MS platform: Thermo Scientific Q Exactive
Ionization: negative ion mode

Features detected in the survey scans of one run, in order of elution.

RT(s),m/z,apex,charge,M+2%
529,247.093,5.3e4,-,-
529,182.989,5.3e4,-,-
529,90.971,4.8e4,-,-
529,228.932,4.7e4,-,-
529,188.939,6.4e4,-,-
529,159.015,5.7e4,-,-
529,132.982,5.1e4,-,-
530,175.036,6.4e4,-,-
531,218.006,4.8e4,-,-
531,258.038,4.4e4,-,-
532,403.556,2.1e5,2,-
532,174.992,1.3e5,-,-
532,326.097,7.8e4,-,-
532,118.994,2.0e5,-,-
532,141.071,1.1e5,-,-
532,140.963,1.1e5,-,-
533,126.905,2.7e5,-,-
535,135.045,1.1e5,-,-
537,124.984,1.5e5,-,-
537,203.919,7.1e4,-,-
537,426.026,5.0e4,-,-
538,235.953,2.0e5,-,-
538,105.955,7.6e4,-,-
538,98.967,4.8e4,-,-
538,282.948,6.4e4,-,-
539,260.954,4.5e4,-,-
540,181.938,3.2e5,-,-
540,270.003,1.8e5,-,-
540,224.906,4.7e4,-,-
540,135.045,1.2e5,-,-
540,335.065,7.5e4,-,-
540,271.998,6.3e4,-,-
540,216.919,6.2e4,-,-
541,96.929,1.3e5,-,-
541,157.976,7.1e4,-,-
541,301.887,5.5e4,-,-
541,96.991,1.5e5,-,-
541,236.988,1.1e5,-,-
541,181.014,9.1e4,-,-
541,189.052,7.3e4,-,-
541,158.934,7.2e4,-,-
542,200.945,2.6e5,-,-
543,118.942,4.0e5,-,-
543,143.916,2.4e5,-,-
543,404.044,1.4e5,-,-
543,260.873,1.3e5,-,-
543,180.942,4.7e4,-,-
543,478.790,4.4e4,-,-
543,174.937,4.4e5,-,-
543,336.859,2.4e5,-,-
543,238.891,2.3e5,-,-
543,97.959,2.1e5,-,-
543,252.915,1.9e5,-,-
543,314.877,1.2e5,-,-
543,218.905,9.9e4,-,-
543,138.971,7.9e4,-,-
543,358.841,7.6e4,-,-
543,456.808,6.1e4,-,-
543,232.883,5.3e4,-,-
543,196.932,5.2e4,-,-
543,154.966,5.0e4,-,-
543,192.948,4.5e4,-,-
544,119.077,2.9e5,-,-
544,178.963,2.8e5,-,-
544,196.923,2.8e5,-,-
544,196.885,1.8e5,-,-
544,179.883,9.6e4,-,-
544,106.025,6.4e4,-,-
544,178.951,6.0e4,-,-
544,195.927,4.7e4,-,-
544,270.925,1.3e5,-,-
546,272.883,9.8e4,-,-
547,165.019,2.5e5,-,-
547,343.091,4.6e4,-,-
547,187.061,6.4e4,-,-
548,235.954,2.6e5,-,-
548,278.001,7.2e4,-,-
549,118.993,4.5e5,-,-
549,119.018,3.5e5,-,-
549,135.045,2.7e5,-,-
549,116.036,2.0e5,-,-
549,92.012,2.0e5,-,-
549,130.051,1.3e5,-,-
549,158.082,9.9e4,-,-
549,105.019,9.8e4,-,-
549,159.103,8.8e4,-,-
549,224.166,7.9e4,-,-
549,173.118,7.3e4,-,-
549,213.150,7.2e4,-,-
549,148.044,4.7e4,-,-
549,124.052,4.5e4,-,-
549,128.072,4.4e4,-,-
551,78.959,4.2e5,-,-
551,119.077,2.1e5,-,-
551,173.981,8.1e4,-,-
551,192.988,6.1e4,-,-
552,117.075,2.0e5,-,-
552,106.025,4.8e4,-,-
552,440.133,1.9e5,1,-
552,383.052,1.5e5,-,-
552,140.964,6.5e4,-,-
552,105.955,6.0e4,-,-
552,766.108,5.3e4,-,-
553,219.563,2.7e5,2,-
554,116.007,5.8e4,-,-
554,303.035,1.4e5,2,-
554,210.911,1.1e5,-,-
555,628.057,1.5e5,1,-
555,196.895,6.6e4,-,-
557,355.088,5.4e4,-,-
557,268.916,8.4e4,-,-
557,217.072,5.9e4,-,-
558,168.991,1.7e5,-,-
558,540.054,2.5e5,1,-
558,270.932,2.4e5,1,-
558,234.002,9.9e4,-,-
558,758.090,4.6e4,-,-
559,684.084,7.2e4,1,-
560,119.077,3.5e5,-,-
560,118.994,2.7e5,-,-
560,92.012,1.2e5,-,-
560,253.010,4.9e4,-,-
560,148.044,4.7e4,-,-
560,135.045,2.1e5,-,-
560,535.037,9.5e4,-,-
561,160.935,1.7e5,-,-
561,159.939,1.1e5,-,-
562,154.062,3.3e5,-,-
562,115.921,1.6e5,-,-
562,162.914,5.1e4,-,-
562,161.914,4.2e5,-,-
563,117.929,3.9e5,1,-
563,135.895,1.2e5,-,-
563,118.927,1.1e5,-,-
563,192.911,9.0e4,-,-
563,317.099,7.1e4,-,-
564,99.926,2.9e5,-,-
564,136.892,2.9e5,-,-
564,272.883,1.3e5,-,-
565,114.934,1.9e5,-,-
565,229.012,8.6e4,-,-
565,240.871,8.1e4,-,-
565,141.071,7.7e4,-,-
565,337.001,6.2e4,-,-
565,221.060,5.4e4,-,-
565,237.871,5.2e4,-,-
565,613.140,2.4e5,1,-
565,106.041,1.5e5,-,-
565,105.955,5.5e4,-,-
566,234.872,4.6e4,-,-
567,162.893,6.0e4,-,-
568,300.049,2.8e5,1,-
569,140.963,7.6e4,-,-
569,118.993,2.1e5,-,-
570,111.009,2.4e5,-,-
570,156.998,1.2e5,-,-
570,289.068,7.6e4,-,-
571,85.029,3.4e5,1,-
571,119.077,2.1e5,-,-
571,141.071,7.1e4,-,-
571,238.870,6.2e4,-,-
571,191.020,2.2e5,-,-
571,282.020,2.0e5,2,-
572,587.030,3.9e5,1,4
572,609.012,5.0e4,-,-
574,119.077,2.1e5,-,-
574,203.056,1.7e5,-,-
574,189.040,1.5e5,-,-
574,141.071,7.6e4,-,-
575,236.023,7.0e4,-,-
575,156.998,1.2e5,-,-
575,140.964,7.4e4,-,-
577,175.025,2.0e5,-,-
577,132.900,4.8e4,-,-
577,196.902,4.4e4,-,-
578,195.906,3.1e5,1,-
578,445.053,3.0e5,1,-
578,356.104,5.8e4,-,-
579,236.953,3.3e5,-,-
579,278.000,1.0e5,-,-
582,297.107,1.2e5,1,-
582,304.061,8.2e4,-,-
582,319.089,5.1e4,-,-
582,118.993,2.6e5,-,-
583,207.945,5.5e4,-,-
583,347.040,4.7e4,-,-
583,246.981,4.9e4,-,-
584,101.981,1.0e5,-,-
587,190.036,7.0e4,-,-
590,156.998,1.2e5,-,-
590,205.035,7.7e4,-,-
591,448.004,1.1e5,-,-
591,235.046,4.4e4,-,-
591,247.057,5.7e4,-,-
591,244.952,4.9e4,-,-
592,188.957,6.6e4,-,-
594,164.072,2.3e5,-,-
594,135.051,2.1e5,-,-
594,158.082,1.0e5,-,-
594,144.067,9.3e4,-,-
